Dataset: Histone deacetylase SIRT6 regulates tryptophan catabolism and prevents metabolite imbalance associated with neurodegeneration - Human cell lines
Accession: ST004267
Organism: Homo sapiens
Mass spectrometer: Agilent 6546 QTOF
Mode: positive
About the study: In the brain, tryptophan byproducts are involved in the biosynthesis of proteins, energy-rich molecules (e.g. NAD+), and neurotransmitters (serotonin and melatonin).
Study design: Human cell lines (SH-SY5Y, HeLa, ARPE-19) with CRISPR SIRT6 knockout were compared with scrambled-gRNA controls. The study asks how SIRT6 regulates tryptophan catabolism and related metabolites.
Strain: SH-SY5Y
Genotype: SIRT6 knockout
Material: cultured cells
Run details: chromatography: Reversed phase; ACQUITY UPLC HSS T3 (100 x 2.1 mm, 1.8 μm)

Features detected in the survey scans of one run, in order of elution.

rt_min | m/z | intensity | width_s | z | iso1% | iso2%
7.47 | 453.209 | 3.0e4 | 5 | - | - | -
7.47 | 278.115 | 2.7e4 | 4 | - | - | -
7.47 | 243.089 | 2.2e4 | 6 | - | - | -
7.47 | 463.183 | 1.9e4 | 6 | - | - | -
7.47 | 257.099 | 1.8e4 | 5 | - | - | -
7.47 | 277.175 | 1.7e4 | 6 | - | - | -
7.47 | 143.070 | 1.7e4 | 6 | - | - | -
7.49 | 378.165 | 4.9e4 | 6 | - | - | -
7.49 | 302.149 | 4.0e4 | 5 | - | - | -
7.49 | 572.328 | 3.5e4 | 5 | - | - | -
7.49 | 190.089 | 2.2e4 | 5 | - | - | -
7.49 | 295.128 | 2.0e4 | 5 | - | - | -
7.49 | 172.956 | 1.9e4 | 132 | - | - | -
7.51 | 265.115 | 1.3e5 | 4 | 1 | 13 | -
7.51 | 178.086 | 4.7e4 | 23 | 1 | 14 | -
7.51 | 328.223 | 4.6e4 | 6 | - | - | -
7.51 | 236.163 | 4.4e4 | 6 | - | - | -
7.51 | 290.195 | 3.4e4 | 6 | - | - | -
7.51 | 691.326 | 2.2e4 | 6 | 2 | 56 | -
7.51 | 158.117 | 2.2e4 | 5 | - | - | -
7.51 | 218.078 | 2.1e4 | 20 | - | - | -
7.51 | 391.741 | 1.8e4 | 5 | - | - | -
7.51 | 209.576 | 1.8e4 | 5 | - | - | -
7.53 | 211.144 | 9.7e4 | 6 | - | - | -
7.53 | 385.244 | 5.3e4 | 6 | 1 | 22 | -
7.53 | 253.115 | 5.2e4 | 5 | - | - | -
7.53 | 231.132 | 4.2e4 | 8 | - | - | -
7.53 | 304.211 | 3.9e4 | 5 | - | - | -
7.53 | 251.087 | 2.0e4 | 6 | - | - | -
7.53 | 74.530 | 1.8e4 | 195 | - | - | -
7.55 | 514.229 | 4.8e4 | 5 | - | - | -
7.55 | 366.165 | 2.8e4 | 5 | - | - | -
7.55 | 272.110 | 2.8e4 | 5 | - | - | -
7.55 | 724.865 | 2.6e4 | 5 | 2 | 92 | -
7.55 | 506.190 | 2.4e4 | 8 | - | - | -
7.55 | 167.034 | 2.0e4 | 5 | - | - | -
7.55 | 399.259 | 1.8e4 | 10 | - | - | -
7.57 | 451.214 | 5.8e4 | 6 | - | - | -
7.57 | 444.736 | 5.1e4 | 5 | 2 | 42 | -
7.57 | 282.191 | 4.2e4 | 5 | - | - | -
7.57 | 287.146 | 3.6e4 | 5 | - | - | -
7.57 | 502.322 | 3.3e4 | 5 | - | - | -
7.57 | 342.238 | 3.2e4 | 18 | 1 | 22 | -
7.57 | 888.465 | 3.0e4 | 5 | - | - | -
7.57 | 521.256 | 2.9e4 | 6 | 1 | 46 | -
7.57 | 443.249 | 2.9e4 | 10 | 1 | 27 | -
7.57 | 251.136 | 1.6e4 | 6 | - | - | -
7.59 | 368.677 | 7.4e4 | 5 | 2 | 41 | -
7.59 | 558.276 | 4.1e4 | 5 | 1 | 29 | 18
7.59 | 303.141 | 2.9e4 | 6 | - | - | -
7.59 | 571.344 | 2.0e4 | 6 | - | - | -
7.59 | 417.213 | 1.8e4 | 9 | - | - | -
7.61 | 476.306 | 1.1e5 | 5 | 1 | 25 | -
7.61 | 105.033 | 6.3e4 | 5 | - | - | -
7.61 | 459.279 | 4.3e4 | 5 | - | - | -
7.61 | 455.159 | 4.2e4 | 5 | - | - | -
7.61 | 601.333 | 3.5e4 | 15 | 1 | 40 | -
7.61 | 224.029 | 3.0e4 | 5 | - | - | -
7.61 | 281.096 | 2.5e4 | 6 | - | - | -
7.61 | 497.235 | 2.4e4 | 4 | - | - | -
7.61 | 289.161 | 2.1e4 | 8 | - | - | -
7.63 | 279.170 | 9.6e4 | 5 | 1 | 21 | -
7.63 | 690.976 | 5.6e4 | 8 | 1 | 23 | -
7.63 | 403.188 | 4.9e4 | 5 | - | - | -
7.63 | 191.008 | 3.1e4 | 8 | - | - | -
7.63 | 153.052 | 2.9e4 | 9 | - | - | -
7.63 | 267.042 | 2.8e4 | 8 | - | - | -
7.63 | 442.265 | 2.6e4 | 9 | 1 | 29 | -
7.63 | 805.371 | 2.2e4 | 5 | - | - | -
7.63 | 242.060 | 2.1e4 | 8 | - | - | -
7.63 | 500.270 | 1.7e4 | 9 | - | - | -
7.63 | 330.238 | 1.6e4 | 6 | - | - | -
7.65 | 284.110 | 1.2e5 | 5 | - | - | -
7.65 | 367.669 | 9.7e4 | 6 | 2 | 42 | -
7.65 | 336.151 | 7.5e4 | 8 | - | - | -
7.65 | 379.069 | 5.9e4 | 5 | - | - | -
7.65 | 297.087 | 5.3e4 | 6 | 1 | 17 | -
7.65 | 262.128 | 4.8e4 | 6 | - | - | -
7.65 | 212.106 | 3.4e4 | 5 | - | - | -
7.65 | 275.106 | 3.2e4 | 8 | - | - | -
7.65 | 327.079 | 3.1e4 | 6 | - | - | -
7.65 | 734.331 | 2.5e4 | 4 | - | - | -
7.65 | 423.205 | 2.3e4 | 5 | - | - | -
7.65 | 797.712 | 2.0e4 | 6 | 3 | 125 | -
7.65 | 187.060 | 1.9e4 | 5 | - | - | -
7.65 | 304.165 | 1.8e4 | 8 | - | - | -
7.65 | 253.104 | 1.7e4 | 13 | - | - | -
7.67 | 446.260 | 8.7e4 | 6 | 1 | 26 | -
7.67 | 258.170 | 6.7e4 | 6 | 1 | 15 | -
7.67 | 255.156 | 2.6e4 | 6 | - | - | -
7.67 | 554.317 | 2.2e4 | 9 | - | - | -
7.67 | 768.700 | 1.7e4 | 5 | 3 | 109 | -
7.67 | 202.180 | 1.6e4 | 5 | - | - | -
7.69 | 111.117 | 7.0e4 | 5 | - | - | -
7.69 | 160.097 | 4.2e4 | 5 | - | - | -
7.69 | 565.282 | 3.8e4 | 5 | - | - | -
7.69 | 601.810 | 2.4e4 | 5 | - | - | -
7.69 | 465.194 | 1.9e4 | 8 | - | - | -
7.69 | 360.191 | 1.6e4 | 14 | - | - | -
7.72 | 302.149 | 6.2e4 | 10 | - | - | -
